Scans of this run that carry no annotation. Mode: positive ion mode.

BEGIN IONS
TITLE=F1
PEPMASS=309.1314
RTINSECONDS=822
309.1298 999
307.1305 122
283.9029 125
249.1150 196
223.9631 148
223.1308 120
150.0722 154
139.0289 131
126.0678 134
82.9460 159
END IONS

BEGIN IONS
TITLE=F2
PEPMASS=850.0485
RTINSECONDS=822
850.0464 346
810.0087 41
809.0082 248
808.0035 999
675.9716 38
569.3866 58
299.9272 36
246.9180 51
245.9387 37
175.9887 37
END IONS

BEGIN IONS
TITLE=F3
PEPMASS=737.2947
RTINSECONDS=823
735.4825 42
571.3754 42
570.3853 329
569.3832 999
523.9588 42
499.3890 40
457.2572 120
275.0291 40
239.1552 48
153.1408 45
END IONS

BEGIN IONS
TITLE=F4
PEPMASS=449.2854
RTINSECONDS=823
449.2863 999
447.2746 95
447.1231 69
375.2331 60
360.0527 59
351.1774 57
318.9980 59
280.9802 56
245.0714 63
81.0708 62
END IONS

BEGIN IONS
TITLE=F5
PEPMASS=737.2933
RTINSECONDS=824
615.9630 100
570.3768 371
569.3904 999
526.4144 96
498.0473 121
458.2488 118
372.1490 91
299.0580 157
236.1308 96
231.0697 100
END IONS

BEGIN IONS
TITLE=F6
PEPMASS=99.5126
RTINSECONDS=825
98.0087 602
97.0100 320
96.9836 62
89.0010 191
88.0047 999
76.9322 163
END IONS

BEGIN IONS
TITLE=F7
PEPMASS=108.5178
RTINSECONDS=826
108.5180 999
98.5140 621
79.6730 182
END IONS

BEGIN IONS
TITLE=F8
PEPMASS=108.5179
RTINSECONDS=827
97.0116 639
92.0495 639
87.0072 999
END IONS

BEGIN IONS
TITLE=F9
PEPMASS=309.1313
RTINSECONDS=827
309.1315 999
265.9827 95
262.9864 112
244.9788 90
181.0795 106
169.0491 95
140.9079 101
83.0845 90
82.9452 160
80.9478 142
END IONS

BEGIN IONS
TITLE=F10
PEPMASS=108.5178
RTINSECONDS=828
97.9487 658
93.0556 999
75.9436 804
END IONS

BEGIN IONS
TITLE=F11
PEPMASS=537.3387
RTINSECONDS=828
537.3452 999
535.5327 135
426.7998 79
420.8564 76
330.8506 76
280.2633 174
279.2890 130
268.2370 96
149.0699 78
144.9938 78
END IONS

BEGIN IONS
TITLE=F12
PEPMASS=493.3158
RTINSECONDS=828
493.3126 999
489.8204 105
479.2652 119
388.9114 122
325.1220 102
323.2729 92
323.1492 95
253.0026 148
187.0349 95
145.0715 90
END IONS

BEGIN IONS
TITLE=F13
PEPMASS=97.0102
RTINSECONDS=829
88.5117 999
END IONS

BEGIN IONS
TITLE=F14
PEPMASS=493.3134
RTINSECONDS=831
493.3158 999
491.3062 121
490.9796 53
408.7823 51
295.0836 57
267.0443 56
223.0742 61
195.0630 89
175.9209 56
80.9483 71
END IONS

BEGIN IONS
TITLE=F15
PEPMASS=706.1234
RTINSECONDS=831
704.3184 139
703.5566 155
579.9900 999
413.1852 145
266.1974 152
243.9444 179
239.9426 136
230.9987 136
222.1173 152
118.9941 220
END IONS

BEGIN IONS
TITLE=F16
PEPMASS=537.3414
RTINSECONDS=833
537.3406 999
495.0108 66
367.1881 70
355.0791 74
300.0631 69
299.3093 129
283.1204 71
282.2766 210
281.2899 97
135.0770 71
END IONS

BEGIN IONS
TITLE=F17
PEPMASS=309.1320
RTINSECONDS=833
309.1329 999
307.1911 208
261.9854 151
189.9532 134
160.1209 151
131.0892 157
126.0899 154
121.0686 120
82.9448 307
80.9487 248
END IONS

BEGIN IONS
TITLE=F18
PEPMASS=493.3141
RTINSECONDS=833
493.3141 999
491.3030 163
491.1279 92
477.2562 52
327.1138 53
301.0157 53
270.0084 53
249.0737 55
228.8255 57
184.9477 57
END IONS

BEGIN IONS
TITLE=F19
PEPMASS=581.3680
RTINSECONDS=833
581.3643 999
578.3762 90
571.4142 84
534.5294 88
313.1676 86
255.1313 100
218.0005 84
190.9052 82
157.0768 96
109.0994 90
END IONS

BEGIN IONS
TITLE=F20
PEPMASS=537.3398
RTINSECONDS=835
537.3426 999
493.0062 74
401.1955 77
282.2792 294
254.0528 74
237.1126 115
228.2312 77
213.0914 83
190.9045 126
118.9744 74
END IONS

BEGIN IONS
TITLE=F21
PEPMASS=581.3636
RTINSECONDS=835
581.3666 999
579.3168 141
399.2472 74
318.2861 77
286.0098 75
270.0201 71
243.1198 114
203.0321 72
151.0794 72
142.0554 69
END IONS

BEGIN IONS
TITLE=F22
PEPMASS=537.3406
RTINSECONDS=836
537.3441 999
535.4321 86
422.3119 98
325.0185 92
293.1359 96
282.2773 304
256.2567 86
221.1230 92
200.9268 94
167.0605 94
END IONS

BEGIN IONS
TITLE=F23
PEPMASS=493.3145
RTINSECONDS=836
493.3170 999
490.7808 80
471.9938 89
437.2274 88
318.7898 97
250.9160 81
237.1097 75
225.0580 110
223.0607 91
115.9653 130
END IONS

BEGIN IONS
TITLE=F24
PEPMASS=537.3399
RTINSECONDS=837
537.3378 999
507.8260 65
494.9609 58
369.2285 56
282.2831 301
281.2942 210
267.9878 66
223.0650 60
198.8628 97
140.0652 66
END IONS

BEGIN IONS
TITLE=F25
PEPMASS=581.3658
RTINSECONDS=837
581.3675 999
579.3489 126
535.2092 79
529.3907 103
521.2667 66
341.1941 72
248.8595 81
222.9792 61
190.9011 147
80.9487 106
END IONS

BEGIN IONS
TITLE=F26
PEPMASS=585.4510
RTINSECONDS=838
585.4527 999
583.3804 66
582.3632 178
581.3679 74
538.2922 69
415.1211 64
372.9644 78
342.9272 74
328.0943 81
251.9109 76
END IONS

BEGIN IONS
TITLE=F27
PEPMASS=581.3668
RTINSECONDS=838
581.3687 999
545.8003 67
395.1510 71
335.1969 63
281.1328 69
259.1175 70
243.1228 98
237.0404 83
199.0932 82
123.0426 69
END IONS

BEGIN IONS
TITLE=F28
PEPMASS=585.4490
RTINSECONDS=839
585.4554 999
583.3743 119
583.2534 70
582.3725 200
417.2707 74
289.1273 67
221.0295 83
202.9986 76
194.0818 65
176.0233 65
END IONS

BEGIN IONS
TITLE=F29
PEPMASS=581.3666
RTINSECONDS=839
581.3647 999
578.8917 76
578.4730 62
414.9883 78
408.2639 67
385.0094 60
373.0629 60
339.9778 60
299.1838 64
267.0934 63
END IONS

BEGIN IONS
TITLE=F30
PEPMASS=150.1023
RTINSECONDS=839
150.1021 999
134.0790 50
132.9453 100
126.9658 199
118.9671 597
117.9610 124
116.9721 725
110.0631 216
108.0814 369
80.9467 178
END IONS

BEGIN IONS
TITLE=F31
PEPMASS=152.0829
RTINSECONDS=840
152.0835 999
134.0756 146
125.0785 150
120.9658 256
120.0283 288
116.9697 187
112.0885 191
110.0671 252
109.0663 142
107.0619 191
END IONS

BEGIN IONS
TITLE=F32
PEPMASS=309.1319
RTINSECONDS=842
309.1299 999
293.2112 130
288.8943 92
251.1339 101
240.9674 92
195.0997 101
140.9066 301
90.9751 90
82.9451 202
80.9477 404
END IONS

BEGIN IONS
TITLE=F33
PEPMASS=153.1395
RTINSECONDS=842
153.1395 999
136.0890 53
135.9296 145
135.0567 37
133.9309 95
124.0893 82
116.9573 37
111.0912 41
93.1219 54
93.0667 66
END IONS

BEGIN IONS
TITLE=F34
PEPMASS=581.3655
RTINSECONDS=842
581.3680 999
579.5670 54
523.2684 99
495.2224 52
485.1469 48
371.8973 49
241.1435 47
191.0776 52
184.8858 85
80.9479 63
END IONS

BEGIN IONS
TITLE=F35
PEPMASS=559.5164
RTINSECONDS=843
559.5131 999
390.0894 81
384.7676 77
305.1244 75
223.0168 72
221.0799 141
211.0526 87
124.0479 73
107.9655 133
90.9757 73
END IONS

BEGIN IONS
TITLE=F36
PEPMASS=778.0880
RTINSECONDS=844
778.0969 154
736.0444 465
694.9856 387
693.9926 999
561.9674 159
449.9539 141
355.0714 130
327.9797 143
315.9648 132
266.9260 132
END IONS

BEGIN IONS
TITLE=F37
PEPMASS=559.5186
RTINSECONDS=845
559.5162 999
482.1828 81
347.9218 70
347.8788 76
337.2249 78
272.9978 74
225.8754 89
213.0226 73
123.0499 68
80.9476 92
END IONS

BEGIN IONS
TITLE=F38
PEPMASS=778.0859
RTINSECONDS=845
736.0377 500
695.0121 142
693.9908 999
359.0298 189
328.7835 142
268.9684 121
260.9389 121
243.9402 208
224.0577 129
184.8880 166
END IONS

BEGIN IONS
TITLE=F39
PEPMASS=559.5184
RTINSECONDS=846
559.5169 999
505.2471 53
480.9962 57
390.1664 65
345.7669 70
225.8790 86
190.9014 83
140.9078 64
140.0661 56
107.9701 70
END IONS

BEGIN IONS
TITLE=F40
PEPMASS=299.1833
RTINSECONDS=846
299.1848 999
297.2361 44
263.0544 31
259.1579 31
257.2652 39
253.1792 53
191.0450 39
185.8846 37
158.9659 36
80.9418 29
END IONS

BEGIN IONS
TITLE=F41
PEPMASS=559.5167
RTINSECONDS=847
559.5178 999
387.9265 43
345.9196 46
344.7724 41
307.8729 37
284.1118 42
242.9425 41
232.9771 36
138.9823 48
82.9470 104
END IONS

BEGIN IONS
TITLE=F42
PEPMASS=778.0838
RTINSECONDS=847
778.0941 111
736.0363 297
694.9984 170
693.9945 999
561.9803 101
483.0705 106
429.9593 122
215.0290 90
211.0558 83
205.0010 108
END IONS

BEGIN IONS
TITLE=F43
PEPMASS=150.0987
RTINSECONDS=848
128.9579 415
126.9664 292
123.0969 358
122.0691 688
120.9886 453
116.9737 999
110.0820 349
98.9587 151
82.0670 518
END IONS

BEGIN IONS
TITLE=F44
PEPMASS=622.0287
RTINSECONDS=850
622.0314 999
559.5202 65
540.0029 82
450.2984 33
415.9703 50
331.9494 89
291.2378 37
276.9353 35
254.9293 37
245.9348 46
END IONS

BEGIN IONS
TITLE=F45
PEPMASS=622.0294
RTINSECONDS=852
622.0300 999
619.3987 42
561.5326 59
560.5216 175
559.5128 203
540.0087 62
475.9976 70
393.9608 79
268.9288 42
80.9477 46
END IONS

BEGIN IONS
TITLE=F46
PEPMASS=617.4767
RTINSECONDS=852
561.5307 84
560.5322 412
559.5190 999
385.1879 56
323.9137 50
295.1315 42
269.9370 42
216.0100 43
192.0214 53
80.9473 44
END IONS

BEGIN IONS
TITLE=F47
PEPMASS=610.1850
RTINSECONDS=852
610.1767 478
357.0688 230
355.0743 999
301.0623 184
299.0605 602
285.0110 505
267.0061 192
239.0963 497
225.0475 194
167.0556 286
END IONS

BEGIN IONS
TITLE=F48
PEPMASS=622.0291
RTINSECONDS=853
622.0293 999
561.5171 107
560.5143 232
559.5168 274
540.0046 56
351.9568 45
290.9290 46
282.2780 60
245.9406 44
191.9006 48
END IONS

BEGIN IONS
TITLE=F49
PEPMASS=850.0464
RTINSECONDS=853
850.0494 173
809.0101 153
808.0024 999
560.5225 91
559.5176 225
515.9829 55
371.1016 59
359.0307 56
247.9317 62
245.9380 77
END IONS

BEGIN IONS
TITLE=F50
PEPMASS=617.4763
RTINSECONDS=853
561.5195 26
560.5189 245
559.5181 999
477.9684 26
320.9080 19
312.9396 25
228.0630 18
167.9309 21
107.9681 19
82.9425 18
END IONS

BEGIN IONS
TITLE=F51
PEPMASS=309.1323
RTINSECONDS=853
309.1322 999
307.1826 87
244.9933 138
242.1150 85
175.0084 102
163.0710 82
133.9810 82
127.1157 113
90.9764 113
80.9489 91
END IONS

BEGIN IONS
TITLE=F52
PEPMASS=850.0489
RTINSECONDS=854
850.0507 151
809.0027 176
808.0015 999
675.9952 132
560.5203 94
559.5175 171
431.9499 94
355.0785 58
299.9266 62
80.9473 72
END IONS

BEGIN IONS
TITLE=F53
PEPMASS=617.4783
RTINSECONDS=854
561.5215 29
560.5230 382
559.5181 999
559.4614 47
305.9651 24
254.9827 22
248.9136 28
246.9210 24
229.9198 25
140.9054 23
END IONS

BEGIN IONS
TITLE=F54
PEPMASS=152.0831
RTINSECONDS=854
152.0837 999
135.0927 304
134.0619 278
133.9305 608
125.0826 269
124.0916 582
118.9683 486
111.0649 599
110.0567 243
109.0769 365
END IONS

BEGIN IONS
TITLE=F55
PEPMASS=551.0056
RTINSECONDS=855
537.9996 999
537.0007 381
528.9950 496
528.4919 381
527.9961 333
472.9881 345
384.8269 363
223.0641 406
158.9652 363
115.9642 576
END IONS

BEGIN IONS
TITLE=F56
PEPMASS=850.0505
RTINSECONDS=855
850.0482 236
808.9995 126
808.0002 999
807.9265 44
675.9964 113
560.5269 82
559.5232 117
445.1270 84
368.9970 43
227.9240 53
END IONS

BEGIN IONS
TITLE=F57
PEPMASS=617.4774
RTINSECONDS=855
617.4813 33
615.6057 33
561.5290 143
560.5181 349
559.5193 999
539.9972 51
473.1821 39
457.9906 47
358.8808 33
245.9337 38
END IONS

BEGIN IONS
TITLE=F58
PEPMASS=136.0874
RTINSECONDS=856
117.9611 999
115.0697 809
109.0766 555
END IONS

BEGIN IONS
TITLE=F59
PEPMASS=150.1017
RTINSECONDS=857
150.1043 999
134.0703 55
128.9627 63
122.0951 137
118.9661 204
118.9167 61
117.9781 67
116.9743 137
94.8992 86
82.9475 107
END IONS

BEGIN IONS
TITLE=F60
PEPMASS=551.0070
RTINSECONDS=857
548.3947 749
528.4928 531
399.0165 520
372.9676 510
348.0222 572
215.0558 500
192.0802 479
190.9065 999
138.9844 468
90.9777 780
END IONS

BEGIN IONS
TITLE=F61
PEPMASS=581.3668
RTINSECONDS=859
581.3675 999
413.2053 76
407.3148 73
306.1559 58
236.1623 59
221.0759 62
208.8910 62
185.0715 60
184.8919 71
80.9465 66
END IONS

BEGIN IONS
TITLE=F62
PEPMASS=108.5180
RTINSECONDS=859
98.9527 506
97.0087 999
END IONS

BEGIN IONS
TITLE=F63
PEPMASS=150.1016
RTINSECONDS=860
150.1001 999
123.1185 162
122.0981 192
118.9684 393
116.9708 401
110.0620 226
109.0594 162
90.9747 120
82.9452 371
80.9483 235
END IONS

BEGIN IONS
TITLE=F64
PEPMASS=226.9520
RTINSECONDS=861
184.9870 411
179.9813 363
161.9682 422
158.9641 387
158.0674 205
143.9629 316
116.9753 229
116.9542 265
108.0486 324
90.9772 999
END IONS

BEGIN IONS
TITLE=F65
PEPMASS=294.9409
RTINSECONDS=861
293.1361 232
255.0930 102
247.9662 327
237.1049 100
158.9654 999
120.9884 102
115.9628 313
107.9714 91
90.9776 393
80.9457 160
END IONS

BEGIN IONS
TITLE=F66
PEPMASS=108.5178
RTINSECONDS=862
92.7287 357
88.5059 999
END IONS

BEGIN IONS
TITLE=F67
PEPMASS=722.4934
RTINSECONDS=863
687.4484 31
686.4385 343
685.4382 999
664.4492 73
663.4572 130
551.3307 44
495.2682 84
439.1962 56
383.1428 38
327.0771 61
END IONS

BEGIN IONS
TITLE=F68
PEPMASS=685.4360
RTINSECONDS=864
685.5885 5
685.4362 999
END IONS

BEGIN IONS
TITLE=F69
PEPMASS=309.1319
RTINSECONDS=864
309.1313 999
307.1423 136
288.0007 74
244.9833 92
158.9713 72
142.9544 90
140.9531 74
140.9051 153
82.9452 131
80.9456 151
END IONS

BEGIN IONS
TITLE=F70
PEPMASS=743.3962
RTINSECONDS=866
687.4373 78
686.4377 358
685.4351 999
663.4337 44
565.4328 42
359.0288 40
184.8883 52
83.0616 197
82.9448 70
80.9476 83
END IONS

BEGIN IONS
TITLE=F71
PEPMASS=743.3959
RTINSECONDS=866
743.3890 198
687.4448 80
686.4435 326
685.4305 999
471.3000 48
353.0265 50
323.1055 51
269.0957 47
83.0607 162
80.9495 87
END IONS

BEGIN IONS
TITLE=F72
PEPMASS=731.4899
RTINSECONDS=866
705.4624 41
689.4496 50
688.4523 325
687.4437 999
687.3575 33
686.4365 795
685.4376 81
553.1249 40
495.2639 50
216.9246 40
END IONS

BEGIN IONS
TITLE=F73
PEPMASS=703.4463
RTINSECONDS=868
701.4035 999
682.3395 194
664.0801 261
622.0164 190
618.9840 202
580.9778 190
579.9858 417
327.0727 240
321.9174 215
301.9828 185
END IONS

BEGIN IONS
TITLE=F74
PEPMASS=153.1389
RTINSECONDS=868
153.1396 999
151.0105 27
134.0974 25
124.0824 32
119.9641 33
114.1296 25
111.0559 23
110.0731 33
109.0797 36
95.0643 26
END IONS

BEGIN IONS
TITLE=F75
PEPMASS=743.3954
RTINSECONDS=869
743.4034 101
713.1573 73
686.4414 290
686.3475 67
685.4339 999
546.0833 71
315.9131 83
226.9544 85
147.0610 68
83.0618 196
END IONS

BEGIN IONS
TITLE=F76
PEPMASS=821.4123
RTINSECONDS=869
687.4394 196
686.7151 167
686.4366 427
685.4314 999
647.8227 150
455.2913 153
306.0221 127
216.9225 124
184.8878 202
139.0514 162
END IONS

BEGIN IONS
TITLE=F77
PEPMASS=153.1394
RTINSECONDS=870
153.1388 999
151.1209 20
136.0864 28
124.0861 30
114.0817 19
111.0944 38
111.0506 30
109.0744 20
107.0592 22
96.0812 23
END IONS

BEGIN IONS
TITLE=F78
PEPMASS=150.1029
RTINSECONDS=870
150.1049 999
136.0995 68
134.0750 82
122.0948 144
111.0674 57
110.0816 79
109.0774 133
109.0264 66
107.0651 100
80.9490 274
END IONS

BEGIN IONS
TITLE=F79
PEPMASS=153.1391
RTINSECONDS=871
153.1388 999
136.0842 16
136.0551 14
120.9680 14
113.1096 14
111.0676 19
110.0868 15
110.0696 25
107.0587 16
86.0873 18
END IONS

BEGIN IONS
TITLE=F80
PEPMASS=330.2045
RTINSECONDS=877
330.2056 135
231.1362 46
230.1367 100
208.1262 100
207.1250 999
166.1180 65
165.1154 409
148.0873 49
124.0871 477
83.0610 48
END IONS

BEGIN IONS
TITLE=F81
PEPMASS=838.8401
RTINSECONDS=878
836.0154 260
803.9888 155
749.0998 186
686.7422 162
571.7707 162
430.9216 419
294.9377 144
226.9498 999
212.9254 148
158.9649 306
END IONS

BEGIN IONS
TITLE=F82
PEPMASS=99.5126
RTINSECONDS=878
98.0066 249
97.0339 28
97.0098 999
94.0000 36
93.0008 21
89.0023 79
88.9659 20
88.0044 628
79.9966 44
78.9990 98
END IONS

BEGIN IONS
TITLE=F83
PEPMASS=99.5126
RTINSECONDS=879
98.0076 190
97.0099 999
93.0028 20
89.0024 95
88.0047 676
83.9971 25
79.9975 24
78.9995 131
END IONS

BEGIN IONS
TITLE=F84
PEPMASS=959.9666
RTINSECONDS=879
959.9607 999
957.9894 428
922.0282 189
728.5432 158
635.9694 161
542.5616 147
252.7505 168
226.9564 133
206.0454 154
158.9653 161
END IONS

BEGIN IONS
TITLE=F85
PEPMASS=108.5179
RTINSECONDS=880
107.0164 622
106.0159 999
100.0127 650
98.0128 897
97.0097 800
92.9483 183
89.0077 313
88.0065 244
78.9993 332
75.9455 227
END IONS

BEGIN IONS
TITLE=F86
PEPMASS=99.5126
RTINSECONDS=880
98.0073 222
97.0099 999
89.0024 141
88.0047 575
83.9963 36
79.9965 39
78.9993 173
76.9346 11
END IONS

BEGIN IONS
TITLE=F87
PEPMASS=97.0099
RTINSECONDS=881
97.0090 999
88.0046 696
83.9944 236
79.9415 236
78.9973 176
77.9286 67
END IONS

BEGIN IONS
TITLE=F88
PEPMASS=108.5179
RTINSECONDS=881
107.0173 223
106.0123 351
100.0126 142
98.0125 999
97.9498 104
97.0099 421
96.0095 125
91.9409 114
88.9985 118
88.0032 416
END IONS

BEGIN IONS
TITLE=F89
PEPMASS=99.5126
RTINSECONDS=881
98.0075 143
97.0099 999
93.0018 19
91.0071 17
89.0022 94
88.0043 612
83.9969 39
79.9959 22
78.9994 127
76.9330 15
END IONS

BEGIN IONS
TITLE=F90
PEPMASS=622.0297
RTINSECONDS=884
622.0298 999
558.0183 27
540.0031 107
477.9832 25
393.9749 28
371.9720 30
309.9514 28
285.9475 27
245.9367 27
186.9616 22
END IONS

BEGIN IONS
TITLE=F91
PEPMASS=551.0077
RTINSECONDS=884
537.9938 458
536.9969 999
528.9869 443
528.4926 245
527.9932 890
526.9935 201
507.5027 242
117.9589 318
115.9636 289
95.0092 289
END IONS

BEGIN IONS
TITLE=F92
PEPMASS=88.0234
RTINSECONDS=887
86.0061 795
77.0100 999
END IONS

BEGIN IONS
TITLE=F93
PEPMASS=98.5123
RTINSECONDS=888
97.0085 232
96.0100 352
94.0286 35
90.0314 43
88.0247 145
88.0026 51
87.0038 999
86.0078 66
85.0262 64
77.9985 227
END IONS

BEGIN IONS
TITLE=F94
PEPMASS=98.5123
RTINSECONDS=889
97.0090 104
96.0096 532
95.0133 54
88.0237 45
88.0049 63
87.0044 999
82.9953 39
79.0191 63
79.0004 36
77.9988 112
END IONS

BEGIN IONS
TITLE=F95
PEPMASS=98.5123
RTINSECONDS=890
97.0105 54
96.0328 15
96.0093 932
95.0140 17
88.0239 61
88.0045 30
87.0047 999
86.0063 44
82.9975 33
77.9982 94
END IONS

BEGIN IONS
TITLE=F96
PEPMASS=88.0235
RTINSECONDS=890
88.0224 142
86.0061 999
85.8911 30
82.9949 57
81.9987 73
77.9978 313
END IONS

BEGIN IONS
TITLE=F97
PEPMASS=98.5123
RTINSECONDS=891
97.0094 33
96.0098 837
95.0129 29
90.9475 15
88.0250 18
88.0046 33
87.0042 999
86.0063 37
82.9977 31
77.9985 110
END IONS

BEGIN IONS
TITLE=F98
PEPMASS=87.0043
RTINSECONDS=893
87.0036 999
84.0638 52
77.9992 214
77.0018 241
76.0048 140
END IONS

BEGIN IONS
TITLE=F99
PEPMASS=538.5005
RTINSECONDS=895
507.9948 263
507.4975 999
498.4960 675
498.4410 100
395.4846 157
299.9288 117
299.0611 135
232.9268 121
229.9209 107
115.9573 127
END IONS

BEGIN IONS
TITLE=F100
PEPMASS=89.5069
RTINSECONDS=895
88.0039 16
87.0043 999
86.0067 44
82.9970 21
77.9992 133
END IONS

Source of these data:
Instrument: maXis 4G
Study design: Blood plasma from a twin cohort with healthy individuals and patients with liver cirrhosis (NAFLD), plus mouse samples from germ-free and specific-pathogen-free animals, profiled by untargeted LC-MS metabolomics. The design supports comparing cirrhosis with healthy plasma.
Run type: blank
Title: Nobel twin study blood plasma
